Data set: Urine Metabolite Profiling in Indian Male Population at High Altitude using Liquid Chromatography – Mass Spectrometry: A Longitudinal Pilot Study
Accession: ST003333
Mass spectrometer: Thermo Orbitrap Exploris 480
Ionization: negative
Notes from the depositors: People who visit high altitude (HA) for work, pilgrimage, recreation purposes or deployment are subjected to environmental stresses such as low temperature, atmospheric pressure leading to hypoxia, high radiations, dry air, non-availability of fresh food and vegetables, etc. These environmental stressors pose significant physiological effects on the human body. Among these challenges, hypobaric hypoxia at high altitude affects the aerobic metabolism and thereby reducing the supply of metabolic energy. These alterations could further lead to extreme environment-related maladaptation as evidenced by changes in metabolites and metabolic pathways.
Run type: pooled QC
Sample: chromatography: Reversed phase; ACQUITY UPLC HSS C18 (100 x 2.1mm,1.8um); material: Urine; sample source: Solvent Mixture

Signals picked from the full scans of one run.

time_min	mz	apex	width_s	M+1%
6.59	419.154	4.5e6	7	-
6.59	275.058	4.3e6	5	-
6.59	411.201	3.8e6	4	-
6.59	370.077	3.6e6	4	-
6.59	393.211	3.1e6	16	-
6.59	747.306	1.8e6	12	-
6.61	407.191	1.3e7	5	23
6.61	273.043	1.1e7	5	-
6.61	359.170	9.3e6	19	-
6.61	477.232	7.3e6	4	-
6.61	388.142	4.4e6	5	-
6.61	369.154	4.1e6	11	-
6.61	277.107	3.2e6	4	-
6.61	245.102	2.9e6	8	-
6.61	405.211	2.9e6	27	-
6.61	489.196	2.9e6	11	-
6.61	415.159	2.6e6	8	-
6.61	283.085	2.4e6	4	-
6.61	745.326	1.8e6	4	-
6.62	153.092	1.3e7	4	-
6.62	296.095	1.3e7	6	13
6.62	499.217	9.2e6	4	-
6.62	399.164	6.6e6	11	29
6.62	216.123	6.1e6	5	-
6.62	390.158	5.6e6	6	41
6.62	387.128	5.6e6	10	-
6.62	345.118	3.3e6	4	-
6.62	471.149	3.0e6	9	-
6.62	330.191	2.9e6	6	-
6.62	348.147	2.9e6	5	-
6.62	310.074	2.8e6	4	-
6.62	461.165	2.5e6	14	-
6.62	590.225	2.5e6	4	-
6.62	399.147	1.8e6	5	-
6.64	231.123	1.3e7	6	13
6.64	414.194	8.8e6	5	-
6.64	175.097	7.9e6	5	-
6.64	201.022	7.1e6	4	-
6.64	333.154	7.1e6	7	-
6.64	167.034	6.6e6	3	-
